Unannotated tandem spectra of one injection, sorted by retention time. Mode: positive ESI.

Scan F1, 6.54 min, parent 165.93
major (> 15 %) at m/z 88.96; 104.90; 116.98; 120.24; 120.85; 132.87; 148.77; 151.59.
minor (≤ 15 %) at m/z 133.58; 134.69; 150.69; 163.18.

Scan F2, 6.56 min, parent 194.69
major (> 15 %) at m/z 161.74; 176.69; 179.75.
minor (≤ 15 %) at m/z 84.69; 131.78; 137.92; 147.81; 150.63; 162.67; 164.51; 168.38; 178.43.

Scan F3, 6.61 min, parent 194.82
major (> 15 %) at m/z 134.78; 161.65; 162.75; 171.96; 176.71; 179.59; 180.84.
minor (≤ 15 %) at m/z 120.53; 132.21; 138.05; 148.75; 150.98; 158.54; 166.92.

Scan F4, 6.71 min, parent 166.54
major (> 15 %) at m/z 104.91; 119.84; 133.45; 134.08; 134.70; 148.82; 152.52.
minor (≤ 15 %) at m/z 105.89; 117.04; 120.94; 130.73; 149.51; 150.89; 161.70; 163.80; 166.41.

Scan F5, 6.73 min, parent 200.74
major (> 15 %) at m/z 96.90; 128.69; 143.85; 168.79; 172.02; 173.62; 180.38; 181.96; 182.91; 183.80; 185.56; 186.35.
minor (≤ 15 %) at m/z 140.75; 167.92.

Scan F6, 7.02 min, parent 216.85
major (> 15 %) at m/z 189.70; 198.77.
minor (≤ 15 %) at m/z 108.42; 112.56; 115.10; 141.39; 143.10; 146.68; 181.05; 197.79; 199.74; 201.85; 216.51.

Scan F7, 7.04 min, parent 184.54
major (> 15 %) at m/z 94.87; 95.73; 110.12; 126.59; 142.71; 148.88; 152.52; 166.80.
minor (≤ 15 %) at m/z 106.84; 150.92; 169.42.

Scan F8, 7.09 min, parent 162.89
major (> 15 %) at m/z 88.75; 100.62; 106.11; 106.71; 116.81; 129.83; 130.74; 131.63; 133.63; 144.85; 148.61; 149.37.
minor (≤ 15 %) at m/z 103.83; 105.05; 144.11.

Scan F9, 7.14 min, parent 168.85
major (> 15 %) at m/z 123.19; 136.81; 140.76; 150.81; 154.04.
minor (≤ 15 %) at m/z 119.25; 132.62; 154.75; 168.86.

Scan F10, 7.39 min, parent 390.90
major (> 15 %) at m/z 149.04; 166.73; 278.62.
minor (≤ 15 %) at m/z 165.47; 259.82; 260.71; 295.68; 298.67; 322.32; 345.00; 352.84; 359.59; 375.59; 377.46.

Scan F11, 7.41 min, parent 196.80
major (> 15 %) at m/z 163.75; 164.72; 181.36; 182.55.
minor (≤ 15 %) at m/z 100.77; 105.01; 132.95; 134.90; 137.00; 150.94; 154.93; 160.79; 163.03; 165.84; 178.79; 179.79.

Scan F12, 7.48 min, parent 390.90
major (> 15 %) at m/z 149.00; 166.80; 260.63; 278.74.
minor (≤ 15 %) at m/z 198.59; 259.77; 296.63; 318.93; 326.67; 348.03; 355.94; 362.22.

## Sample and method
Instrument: LCQ Advantage
Study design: Pseudomonas aeruginosa PA14 was grown with or without the bile acid taurolithocholic acid (TLCA) to see how it alters specialized metabolism. Extracts were separated into fractions A-G and analysed by tandem MS, with media-only and media plus TLCA controls.
Sample: treatment: untreated; run type: medium control
Title: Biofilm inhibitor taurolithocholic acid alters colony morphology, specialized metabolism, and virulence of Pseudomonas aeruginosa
